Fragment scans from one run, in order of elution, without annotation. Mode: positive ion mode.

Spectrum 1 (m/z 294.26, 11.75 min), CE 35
vs [above 70% of base peak]: [249.02]
w [below 10%]: [250.14]

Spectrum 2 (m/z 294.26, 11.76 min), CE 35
vs [above 70% of base peak]: [249.09]
w [below 10%]: [250.03]

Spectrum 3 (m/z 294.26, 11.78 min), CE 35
vs [above 70% of base peak]: [249.06]
w [below 10%]: [250.11]

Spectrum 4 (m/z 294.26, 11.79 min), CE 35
vs [above 70% of base peak]: [249.05]
w [below 10%]: [250.07]

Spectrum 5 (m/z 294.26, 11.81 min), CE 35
vs [above 70% of base peak]: [249.07]
m [10-30%]: [250.15]

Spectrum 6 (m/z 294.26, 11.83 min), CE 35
vs [above 70% of base peak]: [249.01]
w [below 10%]: [250.14]

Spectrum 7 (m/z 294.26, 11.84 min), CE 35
vs [above 70% of base peak]: [249.03]
m [10-30%]: [250.08]

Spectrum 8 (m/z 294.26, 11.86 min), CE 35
vs [above 70% of base peak]: [249.07]
m [10-30%]: [250.13]

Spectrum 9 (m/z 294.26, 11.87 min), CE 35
vs [above 70% of base peak]: [248.97]
w [below 10%]: [250.10]

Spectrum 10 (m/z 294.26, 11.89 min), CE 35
vs [above 70% of base peak]: [248.98]
m [10-30%]: [250.07]

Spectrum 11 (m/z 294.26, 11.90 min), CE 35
vs [above 70% of base peak]: [249.02]
m [10-30%]: [250.05]

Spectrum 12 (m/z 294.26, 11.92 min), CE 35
vs [above 70% of base peak]: [249.02]
w [below 10%]: [250.12]

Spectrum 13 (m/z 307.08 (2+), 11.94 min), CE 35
vs [above 70% of base peak]: [355.09; 130.09; 298.53]
s [30-70%]: [275.71; 484.11; 242.68; 269.53]
m [10-30%]: [299.34; 538.11; 356.18; 485.12; 409.08]
w [below 10%]: [486.15; 381.06; 357.14; 270.44; 276.68; 179.05; 130.99]

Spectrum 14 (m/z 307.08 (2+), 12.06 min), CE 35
vs [above 70% of base peak]: [355.06; 130.03; 298.68]
s [30-70%]: [275.68; 484.06; 269.54]
m [10-30%]: [242.52; 409.16; 538.12; 299.63; 270.26; 243.27; 356.04]
w [below 10%]: [357.07; 485.14; 381.11; 486.19; 179.03]

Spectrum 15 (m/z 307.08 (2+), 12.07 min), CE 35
vs [above 70% of base peak]: [355.01; 130.08; 298.53]
s [30-70%]: [484.08; 275.68; 269.67; 299.26]
m [10-30%]: [242.53; 485.07; 538.11; 243.21; 356.05]
w [below 10%]: [409.05; 357.19; 288.83; 380.88; 131.06; 179.17; 290.05; 260.79; 466.16; 276.53]

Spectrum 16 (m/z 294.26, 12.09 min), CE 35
vs [above 70% of base peak]: [249.07]
m [10-30%]: [250.11]

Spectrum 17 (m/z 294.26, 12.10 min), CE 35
vs [above 70% of base peak]: [249.02]
m [10-30%]: [250.02]

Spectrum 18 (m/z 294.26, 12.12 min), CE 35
vs [above 70% of base peak]: [249.01]
m [10-30%]: [250.05]

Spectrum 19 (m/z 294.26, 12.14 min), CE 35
vs [above 70% of base peak]: [249.06]
w [below 10%]: [250.04]

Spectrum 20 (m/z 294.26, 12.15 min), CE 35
vs [above 70% of base peak]: [249.03]
w [below 10%]: [250.13]

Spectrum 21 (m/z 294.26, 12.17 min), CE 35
vs [above 70% of base peak]: [249.02]
m [10-30%]: [250.00]

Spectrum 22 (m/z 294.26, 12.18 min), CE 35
vs [above 70% of base peak]: [249.02]
w [below 10%]: [249.98]

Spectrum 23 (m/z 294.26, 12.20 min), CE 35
vs [above 70% of base peak]: [249.01]
w [below 10%]: [250.03]

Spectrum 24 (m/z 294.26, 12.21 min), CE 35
vs [above 70% of base peak]: [249.05]
w [below 10%]: [250.09]

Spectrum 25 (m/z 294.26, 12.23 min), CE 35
vs [above 70% of base peak]: [249.03]
m [10-30%]: [250.08]

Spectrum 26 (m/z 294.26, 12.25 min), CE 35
vs [above 70% of base peak]: [249.01]
m [10-30%]: [249.99]

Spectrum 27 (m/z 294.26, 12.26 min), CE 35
vs [above 70% of base peak]: [249.06]
w [below 10%]: [250.09]

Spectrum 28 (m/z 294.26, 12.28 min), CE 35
vs [above 70% of base peak]: [249.04]
m [10-30%]: [250.12]

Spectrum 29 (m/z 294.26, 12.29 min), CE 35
vs [above 70% of base peak]: [249.03]
w [below 10%]: [250.10]

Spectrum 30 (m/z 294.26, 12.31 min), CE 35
vs [above 70% of base peak]: [249.07]
m [10-30%]: [250.06]

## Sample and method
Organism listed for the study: Arabidopsis thaliana
Mass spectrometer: LTQ-FT (Thermo Fisher Scientific)
This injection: tissue: culture cell; organism: Arabidopsis thaliana; ecotype: T87
Title: Arabidopsis thaliana T87 culture cell metabolite analysis
